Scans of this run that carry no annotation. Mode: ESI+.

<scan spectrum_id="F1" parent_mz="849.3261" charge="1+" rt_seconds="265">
<mz_values>68.9481 103.0544 189.0521 190.0571 205.0472 215.0679 216.0755 218.0545 229.0837 232.0698 233.0767 249.0741 415.1362 429.1531 439.1718 459.1597 625.2111 639.2379 788.1962 849.3237</mz_values>
<intensity_values>6 5 24 7 100 29 34 32 10 32 9 14 35 48 48 8 6 6 6 6</intensity_values>
</scan>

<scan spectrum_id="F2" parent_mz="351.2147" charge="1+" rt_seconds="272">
<mz_values>95.0855 107.0854 109.1011 121.1011 133.1013 147.1170 149.0961 151.1118 167.1067 199.1479 217.1590 253.1945 269.1894 271.2051 287.1999 289.2155 299.1997 315.1950 317.2107 333.2055 334.2080 351.2140</mz_values>
<intensity_values>10 15 9 9 10 8 9 10 23 8 10 13 14 43 27 11 11 21 11 31 9 100</intensity_values>
</scan>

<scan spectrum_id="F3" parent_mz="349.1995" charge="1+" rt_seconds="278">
<mz_values>81.0700 95.0855 107.0855 109.1011 121.1008 133.1010 151.1117 153.0910 173.1321 215.1255 251.1793 257.1898 269.1894 285.1843 287.1999 288.2038 303.1950 315.1947 321.1454 331.1901 333.2049 349.1985</mz_values>
<intensity_values>15 22 18 31 17 37 28 15 15 23 17 14 39 25 25 21 41 49 33 17 32 100</intensity_values>
</scan>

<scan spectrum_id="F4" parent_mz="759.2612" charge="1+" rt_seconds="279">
<mz_values>81.0699 107.0858 111.0804 137.0954 140.0687 161.0598 175.0367 204.0393 205.0473 206.0510 216.0761 218.0552 227.1277 232.0709 233.0771 245.0778 282.2712 315.1985 429.1515 430.1544 590.3239 759.2554</mz_values>
<intensity_values>3 4 4 3 3 6 15 5 100 5 14 4 5 16 3 6 3 3 32 4 3 14</intensity_values>
</scan>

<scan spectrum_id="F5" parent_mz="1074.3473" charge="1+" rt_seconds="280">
<mz_values>56.0439 69.0337 105.0335 106.0367 107.0491 127.0388 139.0384 213.0912 214.0941 249.0744 267.0852 268.0894 361.2316 452.3782 452.4389 486.2836 514.7809 551.0428 580.9159</mz_values>
<intensity_values>2 4 100 2 51 9 2 35 4 4 33 3 2 3 2 2 3 3 2</intensity_values>
</scan>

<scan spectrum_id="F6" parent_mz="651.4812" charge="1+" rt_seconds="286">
<mz_values>105.0334 195.0996 335.2188 336.2221 337.2274 338.2319 339.2509 340.2542</mz_values>
<intensity_values>8 2 100 21 3 2 29 7</intensity_values>
</scan>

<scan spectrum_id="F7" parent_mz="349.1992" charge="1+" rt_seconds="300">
<mz_values>81.0700 93.0698 95.0855 107.0854 109.1012 121.1011 133.1009 145.1008 147.1171 149.0961 159.1167 171.1165 253.1946 257.1900 269.1896 271.2045 285.1842 287.2000 303.1945 315.1953 331.1895 349.1983</mz_values>
<intensity_values>11 11 17 18 15 11 12 9 8 10 14 14 13 17 17 12 18 12 14 13 18 100</intensity_values>
</scan>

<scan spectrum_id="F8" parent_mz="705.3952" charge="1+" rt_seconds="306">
<mz_values>67.0545 81.0700 95.0855 97.1014 107.0857 109.1012 121.1012 125.0961 133.1012 147.1165 149.0959 173.1325 227.1264 253.1946 271.2053 299.1992 301.2157 315.1946 317.2108 373.1994 391.2037 705.3971</mz_values>
<intensity_values>73 72 76 67 74 100 50 66 58 54 54 49 53 58 65 62 73 92 65 51 53 51</intensity_values>
</scan>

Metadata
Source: Mus musculus
MS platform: Q Exactive
Study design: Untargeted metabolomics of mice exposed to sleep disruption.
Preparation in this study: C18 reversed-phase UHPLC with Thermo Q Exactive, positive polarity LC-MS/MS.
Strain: C57BL/6N
Treatment: sleep disruption (group not specified)
Method: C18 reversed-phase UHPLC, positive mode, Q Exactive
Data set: ONR MouseStudy
Accession: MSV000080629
